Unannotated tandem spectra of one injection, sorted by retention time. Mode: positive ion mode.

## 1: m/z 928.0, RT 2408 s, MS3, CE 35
428.4 8; 744.7 10; 773.8 8; 779.9 8; 807.5 7; 814.9 6; 818.2 12; 829.6 21; 835.8 12; 840.9 11; 849.3 7; 885.4 11; 900.6 7; 916.2 100

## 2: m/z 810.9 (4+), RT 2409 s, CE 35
774.2 24; 778.6 100; 779.6 23; 787.1 27; 791.4 60; 797.6 88; 841.1 34; 884.8 59; 927.8 82; 970.5 45; 1037.7 17; 1953.6 50; 1982.7 57; 1986.5 15

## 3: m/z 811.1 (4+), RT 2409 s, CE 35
774.2 31; 778.7 94; 779.6 30; 787.0 38; 791.5 60; 797.7 100; 841.1 39; 884.9 55; 927.8 68; 928.5 28; 970.5 65; 1008.9 26; 1934.1 29; 1971.2 46

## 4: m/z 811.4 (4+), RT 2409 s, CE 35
778.8 81; 779.6 21; 787.2 19; 791.8 55; 797.7 100; 840.9 19; 841.6 18; 884.9 49; 927.7 35; 928.4 22; 970.6 54; 1993.0 21; 1994.0 22; 1996.5 77

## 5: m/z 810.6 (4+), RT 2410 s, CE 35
778.7 71; 779.7 21; 791.4 75; 797.5 100; 841.0 25; 884.7 73; 927.7 77; 970.3 50; 1855.9 39; 1952.3 33; 1963.1 36; 1971.0 35; 1971.7 29; 1989.1 23

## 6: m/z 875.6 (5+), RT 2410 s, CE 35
832.1 64; 850.2 70; 857.2 25; 897.4 34; 914.9 67; 947.7 100; 980.0 90; 1012.0 25; 1040.9 22; 1957.7 19; 1982.7 38; 1985.9 19; 1990.7 34; 1999.1 26

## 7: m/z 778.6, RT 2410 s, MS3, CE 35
621.6 30; 627.5 13; 664.0 28; 668.9 20; 711.5 17; 720.2 11; 723.5 75; 724.6 58; 730.6 48; 731.3 33; 737.7 20; 746.0 38; 758.6 29; 765.7 100

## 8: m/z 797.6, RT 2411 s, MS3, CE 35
583.4 8; 616.0 13; 639.3 8; 645.4 7; 719.7 7; 725.0 9; 725.7 12; 755.3 7; 760.5 12; 770.8 15; 774.0 22; 776.7 7; 782.7 100; 786.6 11

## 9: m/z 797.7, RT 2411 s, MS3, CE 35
535.2 5; 585.9 5; 601.2 8; 720.1 4; 731.6 6; 765.3 6; 769.9 10; 771.0 6; 774.2 16; 779.6 21; 780.3 5; 782.9 100; 787.2 34; 788.7 10

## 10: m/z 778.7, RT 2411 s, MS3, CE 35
494.6 8; 621.1 16; 644.9 12; 657.4 12; 711.6 10; 723.6 100; 728.2 38; 729.7 17; 730.6 17; 731.9 8; 735.4 13; 757.1 20; 759.7 9; 768.0 19

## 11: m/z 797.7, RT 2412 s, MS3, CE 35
506.6 9; 535.5 17; 658.7 8; 663.5 9; 669.2 12; 724.1 8; 769.6 9; 770.2 15; 778.1 13; 779.6 25; 780.8 8; 782.8 100; 787.1 43; 787.7 16

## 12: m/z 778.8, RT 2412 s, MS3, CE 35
442.9 19; 581.3 16; 662.6 16; 711.9 23; 714.7 26; 723.6 100; 724.4 56; 726.8 13; 728.2 72; 729.1 48; 731.0 47; 744.6 17; 752.8 20; 754.9 25

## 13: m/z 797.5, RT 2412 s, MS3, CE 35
275.0 24; 465.3 15; 511.2 10; 621.5 26; 720.4 25; 731.0 12; 737.1 33; 774.0 30; 776.7 28; 778.1 19; 779.4 8; 782.8 100; 784.1 24; 787.2 26

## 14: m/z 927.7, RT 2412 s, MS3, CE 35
370.9 13; 530.8 6; 540.4 3; 593.9 29; 650.4 18; 711.2 3; 773.3 8; 786.5 7; 900.6 23; 915.7 100; 916.7 17; 917.6 4; 925.2 6

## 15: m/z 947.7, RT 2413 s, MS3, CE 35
416.9 13; 666.6 41; 720.9 18; 743.3 10; 865.1 27; 902.3 9; 911.2 11; 915.7 29; 916.6 23; 921.4 100; 922.0 83; 922.7 28; 929.6 11; 931.6 30

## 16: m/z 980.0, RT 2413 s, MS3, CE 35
480.2 16; 666.7 38; 719.4 16; 734.3 46; 816.5 29; 853.8 30; 878.4 42; 911.6 15; 915.3 21; 921.3 25; 952.5 48; 958.9 18; 963.4 36; 964.9 100

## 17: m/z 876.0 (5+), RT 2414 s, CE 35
750.5 27; 832.3 60; 846.6 21; 850.2 58; 853.9 14; 864.8 22; 897.2 54; 915.0 95; 947.8 99; 980.0 100; 1012.2 29; 1040.8 21; 1957.5 22; 1974.6 22

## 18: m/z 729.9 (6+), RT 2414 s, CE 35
695.4 40; 708.7 49; 714.2 39; 717.2 88; 718.2 17; 750.1 17; 758.2 17; 767.7 24; 785.6 17; 809.9 27; 817.8 21; 832.1 100; 850.2 27; 868.7 57

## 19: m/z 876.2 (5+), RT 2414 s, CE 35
750.3 19; 806.4 14; 832.1 50; 850.3 80; 857.0 21; 865.3 26; 897.4 50; 915.1 89; 947.9 100; 980.2 74; 1007.6 19; 1012.1 58; 1973.7 28; 1983.2 20

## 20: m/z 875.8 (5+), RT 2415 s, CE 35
749.9 17; 806.3 17; 816.4 11; 832.1 44; 846.7 13; 850.2 61; 857.0 21; 897.2 35; 915.0 45; 947.7 100; 979.9 76; 1007.6 18; 1012.0 32; 1040.8 15

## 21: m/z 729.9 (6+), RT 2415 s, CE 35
695.3 23; 708.7 72; 714.3 32; 717.3 61; 750.0 15; 784.2 24; 785.6 21; 809.9 22; 817.8 31; 832.2 100; 850.2 27; 868.8 60; 1991.8 20; 1999.8 15

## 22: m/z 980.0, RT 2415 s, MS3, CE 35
569.4 25; 573.5 30; 574.7 26; 604.3 29; 656.6 24; 666.7 26; 733.8 29; 896.8 42; 934.6 33; 938.9 24; 947.6 47; 958.3 100; 959.4 69; 965.3 38

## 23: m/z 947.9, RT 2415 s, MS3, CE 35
595.5 22; 715.9 32; 735.2 38; 782.3 29; 851.6 26; 892.8 34; 897.1 42; 897.8 58; 900.2 26; 907.1 53; 910.7 64; 921.5 100; 922.1 47; 930.1 31

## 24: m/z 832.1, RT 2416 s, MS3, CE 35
244.1 12; 622.6 19; 658.0 27; 666.1 19; 739.4 18; 756.2 20; 762.0 84; 767.1 71; 772.7 22; 775.0 19; 780.3 16; 785.8 100; 790.5 23; 805.7 22

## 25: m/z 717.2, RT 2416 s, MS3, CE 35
244.0 4; 254.1 5; 382.2 8; 517.8 5; 573.3 10; 578.5 7; 590.1 6; 641.5 7; 659.9 15; 668.4 5; 677.2 3; 695.4 100; 696.2 9; 703.3 7

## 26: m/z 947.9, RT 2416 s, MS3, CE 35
316.3 17; 622.7 29; 648.6 39; 666.4 40; 703.3 19; 774.7 18; 816.3 67; 868.8 46; 892.9 100; 895.4 63; 897.5 69; 913.9 43; 921.5 82; 922.2 57

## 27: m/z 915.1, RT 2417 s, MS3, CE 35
666.5 42; 734.2 39; 811.0 53; 827.8 29; 864.3 42; 865.2 36; 868.7 96; 869.5 93; 872.2 28; 873.4 27; 877.5 90; 878.3 100; 902.8 45; 904.6 38

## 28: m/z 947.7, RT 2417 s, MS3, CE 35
649.2 12; 722.0 22; 734.5 16; 745.7 19; 864.2 40; 868.7 19; 892.4 13; 893.4 14; 897.0 84; 901.4 52; 906.6 12; 915.1 41; 921.3 100; 922.6 22

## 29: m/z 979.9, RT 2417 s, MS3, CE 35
666.8 18; 724.6 40; 774.5 24; 776.5 39; 869.2 35; 874.0 45; 914.6 64; 921.8 25; 933.9 24; 938.6 23; 959.0 55; 960.9 33; 964.5 100; 965.6 27

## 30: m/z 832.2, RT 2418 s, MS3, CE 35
443.2 29; 653.0 62; 666.7 24; 705.6 27; 725.3 70; 761.9 100; 767.5 68; 768.4 37; 783.8 96; 786.5 31; 794.0 22; 795.5 85; 799.9 39; 818.7 23

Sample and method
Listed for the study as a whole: food metagenome, blank sample
Instrument: LTQ-FT (Thermo Fisher Scientific)
Run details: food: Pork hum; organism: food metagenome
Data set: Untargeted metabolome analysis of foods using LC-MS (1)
